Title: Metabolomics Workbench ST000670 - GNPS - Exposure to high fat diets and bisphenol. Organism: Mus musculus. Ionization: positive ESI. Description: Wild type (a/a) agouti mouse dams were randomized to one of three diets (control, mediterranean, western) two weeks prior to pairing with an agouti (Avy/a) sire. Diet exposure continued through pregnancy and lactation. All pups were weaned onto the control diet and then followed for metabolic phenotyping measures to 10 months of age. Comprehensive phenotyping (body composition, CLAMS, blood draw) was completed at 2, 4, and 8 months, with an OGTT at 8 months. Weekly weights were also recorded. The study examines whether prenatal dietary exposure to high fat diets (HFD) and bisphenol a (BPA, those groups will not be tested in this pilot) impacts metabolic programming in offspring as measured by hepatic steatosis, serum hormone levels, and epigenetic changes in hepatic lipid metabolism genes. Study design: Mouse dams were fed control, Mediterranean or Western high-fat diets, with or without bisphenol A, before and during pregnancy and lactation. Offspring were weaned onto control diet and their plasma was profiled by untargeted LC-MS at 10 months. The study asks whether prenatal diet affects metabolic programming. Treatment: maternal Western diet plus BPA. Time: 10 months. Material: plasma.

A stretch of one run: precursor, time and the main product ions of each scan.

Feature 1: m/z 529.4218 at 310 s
strong (>30%): 59.0619 493.3493 516.4241 529.4202
medium (5-30%): 327.2552 349.2324 488.3840
weak (<5%): 59.0832

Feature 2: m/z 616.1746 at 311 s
strong (>30%): 493.3474 516.4255 529.4160 616.1724
medium (5-30%): 327.2507 349.2307 488.3882 557.1656
weak (<5%): 469.3145 529.5093

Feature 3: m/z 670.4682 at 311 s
strong (>30%): 493.3519 519.3647 529.4158 557.1600 616.1747 653.4355 670.4709
medium (5-30%): 119.0867 385.2973 516.4233

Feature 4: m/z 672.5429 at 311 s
strong (>30%): 672.5366
medium (5-30%): 385.2911 493.3456 516.4248 519.3627 557.1682 616.1708 616.2026 653.4320 653.4673

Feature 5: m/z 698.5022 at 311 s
strong (>30%): 514.4578 515.4636 638.4518 639.4561
medium (5-30%): 385.2927 519.3725 656.1681 672.5426 685.5354
weak (<5%): 119.0846

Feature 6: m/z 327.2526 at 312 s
strong (>30%): 327.2548
medium (5-30%): 57.0725 88.1136 98.9846 127.1180 153.0692
weak (<5%): 57.0800 127.1093 137.0275

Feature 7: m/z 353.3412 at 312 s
strong (>30%): 69.0717 327.0785 327.2535
medium (5-30%): 127.0910 152.0623 208.1954 234.1582 251.0434 353.3383
weak (<5%): 261.1020

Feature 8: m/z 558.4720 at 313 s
strong (>30%): 88.1125 417.1569 558.4759
medium (5-30%): 88.0772 88.1251 165.0324 361.1029 478.3791 487.2384
weak (<5%): 147.0185

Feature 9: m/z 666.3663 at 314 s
strong (>30%): 608.4655 621.3113 666.3679
medium (5-30%): 509.1848 565.2480 604.4985
weak (<5%): 335.1779 352.2512 453.1224 590.4489

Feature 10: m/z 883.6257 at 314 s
strong (>30%): 413.2662 493.3506 621.3084 666.3694 883.6264
medium (5-30%): 509.1872 565.2527 608.4636 623.5057
weak (<5%): 349.2333

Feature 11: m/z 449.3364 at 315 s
strong (>30%): 59.0624 149.0221 383.3306 391.2846 436.3438 449.3364
medium (5-30%): 167.0349 383.2278 391.3082 419.3082

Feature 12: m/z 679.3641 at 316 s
strong (>30%): 571.3754 630.4479 679.3644
medium (5-30%): 59.0619
weak (<5%): 184.0733 425.3980

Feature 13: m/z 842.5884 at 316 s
strong (>30%): 705.5541 842.5919
medium (5-30%): 184.0732 824.5833
weak (<5%): 524.3824 622.4146 679.3662

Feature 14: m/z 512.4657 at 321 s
strong (>30%): 352.3598 512.4658
medium (5-30%): 85.0315 133.0873 327.1963 363.1743 419.2531 475.3103 492.4058
weak (<5%): 352.3947

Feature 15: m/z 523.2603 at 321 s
strong (>30%): 159.0810 512.4691 523.2602
medium (5-30%): 131.0858 159.0201 215.0840 253.1219 352.3591 492.3149 512.4119

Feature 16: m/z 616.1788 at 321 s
strong (>30%): 159.0799 512.4669 523.2590 616.1768
medium (5-30%): 144.0574 159.0189 215.0851 253.1241 352.3536 557.1580

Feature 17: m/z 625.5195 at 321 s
strong (>30%): 523.2643 616.1757 625.5186
medium (5-30%): 339.2892 352.3682 512.4621 557.1479 557.1725 616.4238 616.5135

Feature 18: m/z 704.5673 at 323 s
strong (>30%): 184.0733 704.5673
medium (5-30%): 185.0760 186.0777
weak (<5%): 124.9995 187.0786 519.1945 644.2899 644.3284 686.5496

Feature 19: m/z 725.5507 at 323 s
strong (>30%): 704.5672 725.5475
medium (5-30%): 184.0736 542.4822 666.4734
weak (<5%): 185.0769 541.4827 643.3250 665.4664 704.5203

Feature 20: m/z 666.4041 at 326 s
strong (>30%): 621.3458 643.3283
weak (<5%): 415.1816 649.3374

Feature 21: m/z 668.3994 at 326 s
strong (>30%): 621.3460
medium (5-30%): 595.3172 643.2917 643.3277 651.3785 666.3840
weak (<5%): 509.1830 623.3510 649.3428 668.4003

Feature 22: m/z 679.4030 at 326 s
strong (>30%): 621.3439
medium (5-30%): 59.0625 340.3580 595.3187 623.3575 643.2908 643.3307 651.3783 666.3706 668.4124

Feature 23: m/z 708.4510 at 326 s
strong (>30%): 653.4418 698.4984 708.4503
medium (5-30%): 88.1132 621.3461
weak (<5%): 119.0854 385.2957 519.3683

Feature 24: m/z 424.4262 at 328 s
strong (>30%): 59.0618 362.3366
medium (5-30%): 60.0690 175.1528 239.1521 362.3675 424.4261
weak (<5%): 362.2547

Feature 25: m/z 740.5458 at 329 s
strong (>30%): 184.0730 701.5601
medium (5-30%): 740.5485
weak (<5%): 88.1131 689.5618

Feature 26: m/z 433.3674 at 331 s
strong (>30%): 429.3725
medium (5-30%): 165.0910 433.3669
weak (<5%): 127.0766 149.0939 163.1123 175.1133 177.0922 205.1203 411.3638

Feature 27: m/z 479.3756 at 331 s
strong (>30%): 419.3510 429.3708 433.3672 479.3738
medium (5-30%): 88.1141 125.0611 307.3000 391.3633 429.3962 461.3651

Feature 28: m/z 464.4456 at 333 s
strong (>30%): 429.3715
medium (5-30%): 149.0239 165.0902 391.2812 436.3409 447.3452
weak (<5%): 85.1027 163.1120 205.1211 401.3538

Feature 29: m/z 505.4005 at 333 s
strong (>30%): 59.0627 429.3706 500.4290
medium (5-30%): 264.2700 325.3101 447.3593 464.4417 483.3575 500.3994 505.4019

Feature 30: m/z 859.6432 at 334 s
strong (>30%): 413.2654 754.5342 778.5366 800.5211 800.5728
medium (5-30%): 184.0705 469.3302 469.3658 617.4533 741.4470

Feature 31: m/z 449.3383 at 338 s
strong (>30%): 59.0626 149.0222 447.3437 447.3837
medium (5-30%): 167.0347 289.1820 307.1933 387.3725 429.3669
weak (<5%): 165.0890

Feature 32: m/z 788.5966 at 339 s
strong (>30%): 184.0733 730.5375
medium (5-30%): 788.5986

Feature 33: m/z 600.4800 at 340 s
strong (>30%): 411.3126 411.3433 439.3396 600.4763
medium (5-30%): 133.0883 355.2468 383.2769
weak (<5%): 131.0704 383.3065 415.2530

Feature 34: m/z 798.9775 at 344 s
strong (>30%): 784.5721
medium (5-30%): 184.0730 219.1741 572.5288 734.5706
weak (<5%): 185.0765 391.2862 554.5172 734.4996 783.5650

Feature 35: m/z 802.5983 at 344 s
strong (>30%): 219.1749 220.1783 785.5309
medium (5-30%): 619.4719 743.4639
weak (<5%): 203.1437 729.4668 799.9764

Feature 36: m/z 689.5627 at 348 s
strong (>30%): 184.0732 227.1272 399.2759 467.4114 483.3669 637.5033 672.5413 689.5609
medium (5-30%): 511.4010 655.5132

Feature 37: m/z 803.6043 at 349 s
strong (>30%): 803.6039
medium (5-30%): 184.0734 219.1743 801.5514
weak (<5%): 220.1776 221.1803 620.4723 744.4652 784.5242 786.5330

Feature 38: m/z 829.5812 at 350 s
strong (>30%): 184.0727 803.6025 829.5823
medium (5-30%): 803.5422
weak (<5%): 219.1749 220.1790 620.4722 804.5533

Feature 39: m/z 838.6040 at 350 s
strong (>30%): 184.0735 780.5538 830.5690
medium (5-30%): 838.6068

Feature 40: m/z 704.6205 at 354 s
strong (>30%): 184.0739
medium (5-30%): 185.0767
weak (<5%): 125.0003 686.5680 702.3205

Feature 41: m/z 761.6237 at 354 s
strong (>30%): 184.0725 542.4894 666.4830 703.5743 725.5554
medium (5-30%): 704.5735

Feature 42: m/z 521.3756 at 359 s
strong (>30%): 327.2532 355.2852 521.3820
medium (5-30%): 516.4266
weak (<5%): 155.1414 349.2361 377.2684

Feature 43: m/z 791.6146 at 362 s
strong (>30%): 184.0728 778.5339 782.5657
medium (5-30%): 369.3502 370.3542 608.4709 732.4623 779.5384
weak (<5%): 595.4669 719.4613

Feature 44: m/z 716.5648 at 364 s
strong (>30%): 184.0734 706.5385 716.5575
medium (5-30%): 698.5568
weak (<5%): 264.2684 518.4972 536.5036

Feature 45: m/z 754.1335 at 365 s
strong (>30%): 184.0728 565.5169 571.4688 695.4623 716.5609
medium (5-30%): 146.9815 549.4880 694.5056 698.5593 706.5405

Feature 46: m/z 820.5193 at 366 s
strong (>30%): 184.0725 761.4508 813.5653 814.0501
medium (5-30%): 185.0750 502.3326 630.5180 637.5141 812.5815 813.6888

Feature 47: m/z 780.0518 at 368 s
strong (>30%): 184.0728 756.5531 778.5359
medium (5-30%): 595.4724 623.4979 719.4590 732.5554 733.5554 754.5397 764.5611

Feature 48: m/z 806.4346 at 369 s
strong (>30%): 184.0724 803.9850
medium (5-30%): 124.9996 184.8581 184.9582 185.0636 185.1662 496.3374
weak (<5%): 86.0974 770.5668

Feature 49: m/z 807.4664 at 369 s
strong (>30%): 184.0726
medium (5-30%): 124.9997 184.9596 185.0750 804.9841
weak (<5%): 86.0976 184.8506 184.8625 496.3385 497.3409

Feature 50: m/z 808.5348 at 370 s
strong (>30%): 184.0731 185.0759
medium (5-30%): 186.0776 805.9863
weak (<5%): 124.9995

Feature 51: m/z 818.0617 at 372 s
strong (>30%): 184.0725 681.4708 806.5671 807.5687
medium (5-30%): 645.4841 646.4888 698.4995 769.4736 770.4805 808.5773

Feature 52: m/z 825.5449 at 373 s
strong (>30%): 184.0729 478.3287 550.3291 806.5674 807.5686 818.5705
medium (5-30%): 623.5047 769.4756 770.4838 808.5794

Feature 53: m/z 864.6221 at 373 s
strong (>30%): 806.5682
medium (5-30%): 184.0728 864.6203

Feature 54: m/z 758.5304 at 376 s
strong (>30%): 184.0731
medium (5-30%): 124.9998 184.8632 184.9590 185.0646 185.1669 496.3389 756.1436
weak (<5%): 86.0977 575.5018

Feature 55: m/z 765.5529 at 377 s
strong (>30%): 579.5347 580.5375 623.5023 624.5067

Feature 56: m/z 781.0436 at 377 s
strong (>30%): 184.0730 580.5400 624.5060 765.5277
medium (5-30%): 579.5320 597.4877 623.4993 722.4804 758.5706 760.5743

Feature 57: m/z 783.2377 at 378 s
strong (>30%): 184.0732
medium (5-30%): 124.9998 185.0756 781.0638
weak (<5%): 86.0977 184.8507 184.9604 496.3387

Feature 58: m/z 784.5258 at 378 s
strong (>30%): 184.0732 185.0762
medium (5-30%): 186.0775 782.0611
weak (<5%): 124.9995

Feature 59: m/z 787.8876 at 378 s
strong (>30%): 184.0732 784.5744
medium (5-30%): 185.0759 186.0775
weak (<5%): 124.9989 758.5678 782.5632 783.5667

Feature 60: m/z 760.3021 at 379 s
strong (>30%): 184.0734 185.0764
medium (5-30%): 186.0780 758.1416
weak (<5%): 124.9998
